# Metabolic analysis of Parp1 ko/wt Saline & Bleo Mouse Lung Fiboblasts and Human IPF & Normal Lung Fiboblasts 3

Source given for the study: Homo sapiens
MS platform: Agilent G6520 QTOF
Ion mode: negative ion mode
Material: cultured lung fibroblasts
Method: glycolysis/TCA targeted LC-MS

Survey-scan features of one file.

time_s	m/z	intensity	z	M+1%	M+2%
1091	785.027	4.2e3	-	-	-
1092	136.892	4.9e3	-	-	-
1093	611.142	8.9e4	1	28	14
1093	649.098	3.1e4	1	30	22
1095	305.067	1.8e4	2	30	-
1095	633.124	1.0e4	1	31	16
1095	687.054	9.3e3	1	32	32
1095	671.080	6.5e3	1	27	24
1096	725.011	4.3e3	1	29	31
1097	709.036	3.7e3	1	30	36
1104	362.049	8.7e4	1	12	3
1106	384.031	4.5e3	-	-	-
1106	154.945	3.9e3	-	-	-
1107	400.005	1.2e4	-	-	-
1107	435.981	5.5e3	-	-	-
1126	733.040	7.8e3	-	-	-
1126	422.962	4.0e3	1	18	-
1127	347.039	1.7e5	1	12	-
1127	369.020	8.3e3	1	16	-
1127	770.996	3.8e3	1	26	-
1127	442.952	3.6e3	1	16	-
1128	384.994	3.2e4	1	14	11
1128	695.084	9.8e3	1	29	6
1128	458.926	6.6e3	1	18	-
1128	420.971	6.0e3	1	18	-
1130	349.044	4.1e3	-	-	-
1130	353.003	4.0e3	-	-	-
1132	460.923	3.6e3	1	14	-
1147	228.977	5.3e3	-	-	-
1147	111.008	4.9e3	1	12	-
1148	191.019	1.1e5	1	8	2
1148	197.039	1.8e4	-	-	-
1154	129.019	4.1e3	-	-	-
1155	173.006	5.4e3	-	-	-
1156	579.024	4.5e3	1	22	-
1165	156.990	5.7e3	-	-	-
1192	426.020	1.9e4	1	13	-
1194	463.976	5.7e3	1	21	-
1225	376.943	4.4e3	-	-	-
1227	338.988	7.1e3	-	-	-
1305	805.984	9.0e4	1	16	2
1305	1040.037	3.9e4	1	25	5
1305	880.020	1.5e4	1	24	4
1305	960.002	4.2e3	1	26	-
1499	210.928	3.8e3	-	-	-
1521	175.041	6.2e3	-	-	-
1550	232.923	6.5e3	-	-	-
1559	258.920	3.9e3	-	-	-
1574	208.934	8.1e3	-	-	-
1597	154.946	1.1e4	-	-	-
1603	172.957	2.3e4	-	-	-
1630	256.235	5.4e3	1	13	-
1631	311.167	4.9e3	1	23	-
1632	896.017	3.7e3	-	-	-
1633	255.232	2.8e4	-	-	-
1649	647.463	4.3e3	1	38	-
1659	645.448	4.6e3	1	45	-
1659	673.479	4.3e3	-	-	-
1678	249.035	3.6e3	-	-	-
1745	249.034	4.2e3	-	-	-
